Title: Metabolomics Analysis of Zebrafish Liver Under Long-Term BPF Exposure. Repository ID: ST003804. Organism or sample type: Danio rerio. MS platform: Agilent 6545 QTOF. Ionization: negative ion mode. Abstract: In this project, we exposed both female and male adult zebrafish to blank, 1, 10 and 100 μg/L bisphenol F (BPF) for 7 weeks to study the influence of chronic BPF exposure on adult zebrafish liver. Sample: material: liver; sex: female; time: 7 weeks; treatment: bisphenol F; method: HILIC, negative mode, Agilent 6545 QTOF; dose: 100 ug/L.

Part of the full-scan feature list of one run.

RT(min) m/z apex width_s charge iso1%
0.98 555.3 1.0e3 7 - -
0.98 241.2 7.7e2 7 - -
0.98 309.2 5.6e2 10 - -
0.98 297.2 4.8e2 8 - -
0.99 293.2 4.7e4 5 1 11
0.99 355.1 1.9e4 6 1 15
0.99 227.2 1.7e3 6 - -
0.99 654.3 1.0e3 4 - -
0.99 269.1 8.0e2 6 - -
0.99 248.1 5.6e2 6 - -
1.01 515.3 3.4e4 6 1 20
1.01 429.4 8.6e3 5 1 26
1.01 309.2 2.7e3 8 1 20
1.01 283.2 2.7e3 5 - -
1.01 697.3 1.8e3 4 - -
1.01 529.3 1.2e3 13 1 38
1.01 199.2 9.0e2 8 - -
1.01 312.3 6.4e2 5 - -
1.03 896.6 1.0e3 3 - -
1.03 822.5 8.1e2 8 - -
1.04 336.3 2.8e3 7 1 22
1.06 762.5 3.5e4 7 1 34
1.06 790.5 1.7e4 7 1 36
1.06 764.5 1.6e4 7 1 30
1.06 788.5 9.0e3 7 1 38
1.06 736.5 8.1e3 7 1 36
1.06 786.5 4.7e3 7 1 40
1.06 746.5 2.1e3 8 - -
1.06 940.6 1.3e3 8 1 51
1.06 760.5 1.3e3 7 1 39
1.06 239.1 1.3e3 6 - -
1.06 916.6 9.8e2 9 1 47
1.06 918.6 9.4e2 9 1 46
1.08 866.6 3.6e5 7 1 46
1.08 892.6 4.7e4 7 1 39
1.08 850.6 2.4e4 7 1 40
1.08 894.6 2.3e4 7 1 33
1.08 890.6 2.0e4 7 1 42
1.08 864.5 1.1e4 8 1 42
1.08 157.1 8.5e3 6 1 8
1.08 846.6 7.8e3 7 1 36
1.08 912.5 3.0e3 7 1 52
1.08 876.6 2.7e3 7 1 50
1.08 880.6 2.3e3 8 1 55
1.08 878.6 1.9e3 7 1 46
1.08 914.6 1.7e3 9 1 50
1.08 888.5 1.4e3 8 1 44
1.08 874.6 1.4e3 7 1 48
1.08 938.6 1.4e3 8 1 60
1.08 920.6 1.3e3 7 1 51
1.08 882.6 1.1e3 7 - -
1.08 814.5 9.0e2 9 1 45
1.08 834.6 8.4e2 7 1 46
1.08 776.5 8.4e2 8 1 42
1.08 830.6 8.2e2 7 1 36
1.08 716.5 4.9e2 6 - -
1.08 248.1 4.1e2 6 - -
1.09 820.6 1.1e5 7 1 34
1.09 840.5 7.7e4 7 1 37
1.09 818.6 3.1e4 7 1 35
1.09 844.6 1.1e4 7 1 37
1.09 804.6 7.2e3 6 1 35
1.09 171.1 5.4e3 6 1 9
1.09 824.5 4.6e3 7 1 42
1.09 848.6 2.9e3 8 1 40
1.09 816.5 2.7e3 8 1 40
1.09 802.6 2.3e3 7 1 39
1.09 828.6 1.0e3 8 1 46
1.09 838.5 8.2e2 11 1 47
1.09 832.6 6.7e2 7 - -
1.11 862.5 5.0e2 6 - -
1.13 531.3 2.2e5 8 1 21
1.13 143.1 2.6e3 5 - -
1.13 165.0 1.5e3 7 - -
1.13 872.6 5.5e2 8 - -
1.14 183.0 7.0e2 16 - -
1.16 113.0 1.7e4 5 - -
1.16 220.1 1.4e3 8 - -
1.18 69.0 2.9e3 5 - -
1.21 763.6 3.3e3 8 1 43
1.21 185.0 3.2e3 8 - -
1.21 129.1 9.1e2 7 - -
1.22 129.1 2.0e3 7 - -
1.22 568.3 4.9e2 5 - -
1.24 617.3 1.5e3 5 - -
1.24 619.3 1.1e3 6 - -
1.24 599.3 1.1e3 6 - -
1.24 597.3 9.9e2 5 1 45
1.24 237.1 9.9e2 11 - -
1.26 584.4 3.7e4 5 1 18
1.26 628.3 3.0e4 4 1 24
1.26 480.3 1.1e4 5 1 20
1.26 524.3 6.4e3 5 1 26
1.26 568.4 2.5e3 4 - -
1.26 610.4 2.2e3 5 - -
1.26 612.3 1.8e3 4 - -
1.26 608.4 1.1e3 4 - -
1.26 437.3 7.5e2 4 - -
1.26 352.3 6.2e2 19 - -
1.26 496.3 5.2e2 4 - -
1.26 481.2 4.2e2 9 - -
1.27 556.3 4.2e5 4 1 21
1.27 582.3 6.6e4 4 1 20
1.27 540.3 2.6e4 4 1 19
1.27 580.3 2.2e4 4 1 20
1.27 409.2 9.5e3 4 1 16
1.27 452.3 8.2e3 4 1 18
1.27 602.3 5.3e3 4 1 24
1.27 566.3 3.6e3 4 - -
1.27 570.3 3.2e3 4 1 26
1.27 478.3 3.0e3 5 - -
1.27 115.1 2.3e3 4 - -
1.27 435.2 2.1e3 4 - -
1.27 242.0 2.0e3 4 - -
1.27 498.3 2.0e3 5 1 22
1.27 114.9 1.9e3 11 - -
1.27 134.0 1.7e3 4 - -
1.27 564.3 1.3e3 4 - -
1.27 568.3 7.5e2 5 - -
1.27 547.3 5.5e2 4 - -
1.29 91.0 1.6e4 44 1 5
1.29 103.0 5.3e3 5 - -
1.29 514.3 2.7e3 4 - -
1.29 101.1 1.2e3 4 - -
1.29 228.0 1.2e3 4 - -
1.29 123.9 9.4e2 19 - -
1.29 125.9 7.8e2 14 - -
1.29 75.0 7.8e2 43 - -
1.29 238.1 6.1e2 8 - -
1.29 87.0 4.7e2 35 - -
1.32 84.0 1.5e3 18 - -
1.32 89.0 4.9e2 9 - -
1.32 140.1 4.7e2 9 - -
1.34 169.1 1.6e3 10 - -
1.34 214.0 5.6e2 16 - -
1.34 215.1 5.0e2 9 - -
1.34 184.1 5.0e2 8 - -
1.34 105.9 4.8e2 17 - -
1.37 705.3 6.4e2 10 1 42
1.37 208.9 5.4e2 14 - -
1.39 173.0 2.2e3 14 - -
1.39 154.9 4.3e2 9 - -
1.41 560.9 6.2e2 16 - -
1.42 339.9 1.5e3 64 - -
1.47 337.9 3.9e3 51 - -
1.51 194.9 1.3e3 28 - -
1.56 75.0 4.6e2 9 - -
1.66 136.0 7.0e2 14 - -
1.69 101.0 9.5e2 7 - -
1.69 339.2 5.8e2 32 - -
1.71 866.5 5.1e3 12 1 47
1.71 840.5 1.2e3 12 1 43
1.71 325.2 1.2e3 27 - -
1.71 818.5 9.0e2 12 1 52
1.71 213.1 7.4e2 8 - -
1.71 894.6 7.0e2 11 - -
1.71 258.9 6.9e2 11 - -
1.71 850.6 6.2e2 13 1 53
1.71 764.5 4.2e2 13 - -
1.72 531.3 3.5e3 9 - -
1.72 820.6 2.9e3 11 1 45
1.72 242.1 9.0e2 16 - -
1.72 293.2 8.3e2 17 - -
1.72 134.0 7.0e2 13 - -
1.72 790.5 6.0e2 12 1 47
1.72 167.1 5.1e2 11 - -
1.72 893.6 4.5e2 10 - -
1.72 890.5 4.2e2 10 - -
1.74 311.2 1.6e3 28 - -
1.74 297.2 6.9e2 19 - -
1.74 762.5 6.8e2 12 1 62
1.74 256.1 4.7e2 29 - -
1.74 804.6 4.3e2 10 - -
1.74 168.0 4.2e2 8 - -
1.74 844.6 4.1e2 12 - -
1.77 249.0 1.2e5 18 1 1
1.77 166.1 8.1e3 12 - -
1.77 114.9 5.0e3 13 - -
1.77 228.0 2.6e3 7 - -
1.77 183.0 1.3e3 16 - -
1.77 199.0 6.6e2 11 - -
1.77 763.6 6.3e2 8 - -
1.77 150.0 4.4e2 88 - -
1.79 116.9 3.2e3 17 1 10
1.79 113.0 2.2e3 12 - -
1.79 97.0 8.2e2 12 - -
1.79 238.1 5.2e2 6 - -
1.81 237.1 2.2e3 7 1 16
1.82 582.3 1.5e4 4 1 22
1.82 584.4 7.9e3 4 1 20
1.82 628.3 3.5e3 4 1 35
1.82 602.3 1.5e3 4 - -
1.82 578.3 7.0e2 5 - -
1.82 101.1 5.6e2 41 - -
1.82 381.2 5.4e2 10 - -
1.84 556.3 1.9e5 4 1 18
1.84 540.3 1.3e4 4 1 20
1.84 514.3 1.1e4 4 - -
1.84 452.3 1.0e4 4 - -
1.84 480.3 9.2e3 4 - -
1.84 580.3 6.0e3 4 - -
1.84 409.2 4.1e3 4 - -
1.84 524.3 3.5e3 3 - -
1.84 129.0 3.0e3 4 - -
1.84 478.3 2.6e3 4 - -
1.84 547.3 1.9e3 4 - -
1.84 101.0 1.8e3 6 - -
1.84 496.3 9.8e2 4 1 26
1.84 99.0 8.3e2 5 - -
1.85 121.0 2.5e4 4 - -
1.85 91.0 1.1e4 115 - -
1.85 316.3 6.6e3 4 - -
1.87 134.0 2.5e3 5 - -
1.87 81.0 5.0e2 5 - -
1.89 134.0 2.8e3 6 - -
1.89 280.1 1.3e3 7 - -
1.89 165.0 4.6e2 6 - -
1.92 157.1 6.1e2 24 - -
1.94 89.0 6.3e2 10 - -
1.95 234.1 1.5e3 9 - -
1.95 177.0 1.3e3 9 - -
1.95 556.4 7.3e2 7 - -
1.95 83.0 4.3e2 8 - -
1.97 145.0 1.3e4 9 1 5
1.97 127.0 1.8e3 9 - -
1.97 272.9 4.2e2 78 - -
1.99 87.0 9.5e2 14 - -
2.00 77.0 7.1e2 115 - -
2.04 93.0 4.2e2 114 - -
2.05 258.9 4.3e2 100 - -
2.07 498.3 1.9e3 9 1 32
2.07 111.0 1.8e3 10 - -
2.09 95.0 1.0e4 135 - -
2.09 83.0 1.8e3 11 - -
2.09 85.0 5.8e2 24 - -
2.10 75.0 7.6e2 45 - -
2.12 103.0 1.9e3 7 - -
2.14 336.9 4.8e2 38 - -
2.15 194.9 1.5e3 35 - -
2.15 210.0 1.4e3 12 - -
2.15 92.0 6.3e2 115 - -
2.17 115.1 6.0e2 34 - -
2.17 143.1 5.6e2 44 - -
2.17 539.3 4.7e2 15 - -
2.19 185.0 1.8e3 11 - -
2.19 85.0 8.6e2 16 - -
2.22 103.0 3.5e3 9 - -
2.22 73.0 5.7e2 8 - -
2.24 111.0 1.2e3 9 - -
2.25 100.0 5.1e2 10 - -
2.27 173.0 1.7e3 34 - -
2.29 154.9 4.7e2 23 - -
2.29 163.0 4.2e2 7 - -
2.35 208.9 4.5e2 31 - -
2.39 115.1 6.1e2 14 - -
2.40 195.0 1.7e3 10 - -
2.40 126.9 6.3e2 9 - -
2.47 405.1 2.4e3 16 1 22
2.50 236.0 1.1e3 15 - -
2.52 273.1 4.2e2 7 - -
2.52 147.0 4.1e2 6 - -
2.53 115.1 6.2e2 22 - -
2.53 220.1 4.9e2 21 - -
2.58 104.0 2.0e3 40 - -
2.63 187.0 9.2e2 23 - -
2.68 71.0 4.3e2 11 - -
2.70 395.0 6.3e2 13 - -
2.70 157.1 6.0e2 102 - -
2.70 143.1 5.1e2 6 - -
2.72 166.1 2.6e3 136 - -
2.72 117.0 2.2e3 15 - -
2.72 149.0 6.9e2 11 - -
2.75 221.0 3.3e3 15 - -
2.77 340.0 4.0e2 8 - -
2.78 166.0 6.1e3 14 1 6
2.78 263.0 1.4e3 15 - -
2.80 143.1 5.4e2 9 - -
2.83 134.0 8.3e3 12 1 6
2.83 266.1 1.1e3 12 - -
2.83 312.1 5.6e2 16 - -
2.83 448.0 4.6e2 15 - -
2.88 196.0 4.1e3 5 - -
2.88 101.0 4.3e2 80 - -
2.97 196.0 6.4e3 13 - -
2.97 210.0 6.4e3 17 1 8
2.97 91.0 6.4e2 13 - -
2.98 103.0 1.1e3 20 - -
2.98 143.1 5.8e2 10 - -
3.03 115.1 5.8e2 73 - -
3.07 87.0 5.3e2 60 - -
3.08 392.1 6.9e2 21 - -
3.08 197.0 4.8e2 15 - -
3.10 89.0 1.6e4 14 1 4
3.13 218.1 7.8e3 21 - -
3.16 437.2 5.6e2 16 - -
3.16 619.2 4.2e2 8 - -
3.18 111.0 1.9e3 12 - -
3.18 219.1 8.8e2 19 - -
3.18 143.1 5.6e2 20 - -
3.21 375.1 6.1e3 20 1 21
3.23 549.1 4.7e2 18 - -
3.25 586.2 4.1e2 18 - -
3.26 351.0 4.2e2 17 - -
3.28 127.0 1.2e3 23 - -
3.30 145.0 2.8e3 24 - -
3.31 169.0 2.2e3 17 - -
3.31 73.0 1.1e3 26 - -
3.33 177.0 2.7e3 23 - -
3.33 160.1 1.0e3 26 - -
3.33 97.0 5.1e2 95 - -
3.33 143.1 5.1e2 23 - -
3.36 135.0 1.2e3 11 - -
3.36 196.0 4.1e2 7 - -
3.56 87.0 4.2e2 22 - -
3.58 152.0 5.3e4 30 1 3
3.61 363.1 4.2e2 24 - -
3.66 326.0 1.8e3 28 - -
3.66 87.0 4.7e2 5 - -
3.78 85.0 4.9e2 24 - -
3.78 143.1 4.0e2 18 - -
3.79 344.0 2.3e3 20 1 12
3.79 149.0 9.5e2 37 - -
3.83 147.0 5.0e2 42 - -
3.84 227.0 1.4e3 15 - -
3.86 229.0 5.4e2 17 - -
3.86 190.0 4.2e2 18 - -
3.88 129.0 2.4e3 15 - -
3.88 99.0 1.4e3 15 - -
3.88 111.0 7.1e2 16 - -
3.89 164.1 1.7e3 16 - -
3.89 191.0 1.3e3 15 - -
3.91 173.0 1.2e3 18 - -
3.91 254.0 8.0e2 14 - -
3.91 85.0 4.7e2 12 - -
3.93 317.0 1.5e3 8 - -
3.99 143.1 4.4e2 34 - -
4.04 178.1 1.3e4 9 1 7
4.04 134.1 4.8e2 10 - -
4.06 116.1 5.1e3 10 - -
4.06 169.1 9.9e2 18 - -
4.08 162.1 1.8e3 11 - -
4.11 384.2 9.0e2 8 - -
4.11 242.1 6.6e2 14 - -
4.13 267.1 7.6e3 9 1 10
4.14 130.1 9.2e3 10 1 8
4.14 135.0 5.2e3 10 - -
4.14 264.1 6.7e2 12 - -
4.16 202.1 1.0e3 12 - -
4.18 158.1 1.3e3 11 - -
4.18 204.1 5.4e2 12 - -
4.19 160.1 1.6e3 11 - -
4.21 144.1 8.0e2 11 - -
4.28 320.1 1.1e3 13 - -
4.29 126.0 1.3e3 12 - -
4.31 317.0 2.2e3 23 - -
4.31 492.1 6.4e2 9 - -
4.31 446.1 5.8e2 10 - -
4.34 346.1 1.7e3 14 - -
4.41 299.0 3.2e3 18 - -
4.41 376.9 5.0e2 14 - -
4.42 91.0 2.2e3 25 - -
4.44 343.1 2.1e3 7 1 23
4.44 277.0 1.0e3 10 - -
4.46 151.0 7.8e2 12 - -
4.47 127.0 2.7e3 24 - -
4.49 125.0 1.0e5 21 - -
4.49 128.0 1.7e4 6 1 5
4.49 80.0 1.7e3 24 - -
4.51 315.0 3.2e3 5 - -
4.51 144.0 8.9e2 7 - -
4.51 196.1 5.4e2 6 - -
4.52 146.0 2.4e3 7 - -
4.52 187.0 9.7e2 8 - -
4.52 203.0 5.2e2 5 - -
4.52 336.1 4.4e2 16 - -
4.54 179.1 3.6e3 7 - -
4.54 218.0 6.8e2 5 - -
4.54 138.0 5.8e2 5 - -
4.56 189.0 1.0e4 7 1 9
4.57 150.0 3.9e3 9 1 8
4.59 148.0 1.1e3 6 - -
4.61 300.0 5.3e2 25 - -
4.61 302.0 4.9e2 7 - -
4.62 270.9 3.7e3 9 - -
4.62 272.9 3.1e3 10 - -
4.64 80.9 9.9e3 8 - -
4.64 78.9 8.1e3 8 - -
4.64 252.9 2.7e3 9 - -
4.64 203.1 1.5e3 9 - -
4.64 142.9 1.4e3 7 - -
4.64 140.9 1.3e3 8 - -
4.66 254.9 2.8e3 9 - -
4.66 332.9 5.1e2 7 - -
4.66 366.1 4.3e2 10 - -
4.69 91.0 3.9e3 90 1 9
4.71 202.1 1.5e3 8 - -
4.72 116.9 8.3e2 9 - -
4.72 171.0 7.3e2 19 - -
4.74 173.0 1.9e3 6 - -
4.74 153.0 8.4e2 4 - -
